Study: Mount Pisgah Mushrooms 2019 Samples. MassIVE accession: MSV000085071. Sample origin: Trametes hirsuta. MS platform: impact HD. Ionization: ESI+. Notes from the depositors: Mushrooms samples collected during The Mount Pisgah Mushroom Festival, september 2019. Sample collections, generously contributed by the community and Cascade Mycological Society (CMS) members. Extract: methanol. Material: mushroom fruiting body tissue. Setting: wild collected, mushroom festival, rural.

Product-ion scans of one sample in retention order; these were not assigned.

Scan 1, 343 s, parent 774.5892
m/z:
104.0805,146.9580,184.0536,337.2704,393.2953,415.2771,416.2757,417.2909,418.2915,502.3502,514.3755,571.4810,575.4929,591.4983,592.4963,593.4484,594.4595,671.5072,685.5079,686.5023,687.5172,688.5239,689.5295,715.5148,717.4474,718.4565,772.5613,774.5909
Intensity:
7,30,25,6,8,11,15,18,6,5,5,6,7,45,14,27,6,6,14,6,100,56,10,9,15,6,11,53

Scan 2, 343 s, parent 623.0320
m/z:
269.9246,289.9315,331.9439,351.9515,353.9460,373.9572,393.9640,395.9582,413.9689,415.9663,455.9843,457.9778,475.9892,477.9860,540.0031,541.0063,558.0137,559.0141,623.0308
Intensity:
5,6,10,6,4,4,19,4,11,12,18,5,21,36,89,9,24,4,100

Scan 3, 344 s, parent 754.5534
m/z:
184.0539,185.0568,236.1342,480.3639,490.3708,491.3747,498.3749,599.5029,667.4918,668.4963,669.5058,670.5103,680.5215,752.6069,754.5597
Intensity:
100,6,6,6,20,5,9,7,33,14,14,5,4,58,21

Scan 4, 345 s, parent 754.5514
m/z:
184.0539,185.0574,236.1347,490.3697,491.3722,498.3749,599.5029,667.4913,668.4960,669.5084,752.6072,754.5591
Intensity:
100,8,6,22,6,9,4,29,13,11,52,18

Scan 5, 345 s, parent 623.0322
m/z:
289.9307,290.9150,331.9426,333.9393,351.9504,393.9643,413.9697,415.9655,455.9833,457.9808,475.9893,477.9860,478.9798,540.0032,541.0061,558.0165,623.0321
Intensity:
4,4,8,4,10,17,11,14,20,5,16,32,4,84,9,26,100

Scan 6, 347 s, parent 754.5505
m/z:
184.0539,185.0572,236.1334,480.3657,490.3704,491.3752,498.3770,667.4910,668.4968,669.5072,680.5256,752.6066,754.5583
Intensity:
100,7,7,5,18,5,9,28,12,12,4,55,18

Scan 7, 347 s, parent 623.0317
m/z:
274.9186,331.9442,351.9510,353.9439,393.9626,395.9617,413.9721,415.9672,455.9845,457.9787,475.9902,477.9839,540.0032,541.0040,558.0148,623.0322
Intensity:
4,6,4,4,16,4,9,11,15,4,15,32,76,8,23,100

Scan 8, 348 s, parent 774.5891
m/z:
146.9589,184.0533,262.2439,337.2623,393.2909,415.2767,417.2914,418.2932,502.3462,503.3484,571.4672,591.4999,592.5066,593.4510,594.4609,599.5091,671.5171,685.5060,687.5206,688.5215,689.5306,690.4288,715.5202,717.4496,718.4502,771.5309,772.5631,774.5887
Intensity:
21,25,5,8,9,21,23,5,7,6,11,31,12,34,17,8,6,7,100,40,12,6,5,26,17,5,7,80

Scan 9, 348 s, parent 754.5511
m/z:
184.0537,185.0564,236.1344,480.3645,490.3706,491.3734,498.3749,667.4930,668.4949,669.5049,752.6056,754.5593
Intensity:
100,6,7,5,19,5,7,26,13,10,49,18

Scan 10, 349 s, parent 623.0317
m/z:
289.9320,331.9447,351.9515,393.9644,413.9716,415.9671,455.9831,457.9767,475.9905,477.9850,540.0045,541.0070,558.0138,623.0312
Intensity:
4,7,7,14,10,11,13,5,15,36,79,9,25,100

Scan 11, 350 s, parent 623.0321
m/z:
289.9291,329.9485,331.9432,351.9538,393.9638,413.9678,415.9648,455.9822,457.9775,475.9900,477.9852,478.9844,540.0026,541.0075,558.0153,623.0317
Intensity:
4,4,10,6,15,13,11,13,4,20,33,5,85,8,28,100

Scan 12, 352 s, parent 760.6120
m/z:
120.9409,163.9875,184.0537,236.1332,480.3633,481.3679,496.3587,498.3755,499.3779,500.3808,573.4874,574.4892,575.4968,599.5034,600.5038,621.4860,622.4888,669.5023,670.5087,671.5188,719.4653,757.5825,758.5951,760.6116
Intensity:
6,13,5,11,10,3,3,46,15,3,5,2,2,11,4,10,4,2,8,3,4,5,11,100
